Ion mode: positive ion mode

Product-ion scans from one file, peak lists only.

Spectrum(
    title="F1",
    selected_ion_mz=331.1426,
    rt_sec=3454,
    mz=[331.143],
    intensity=[100]
)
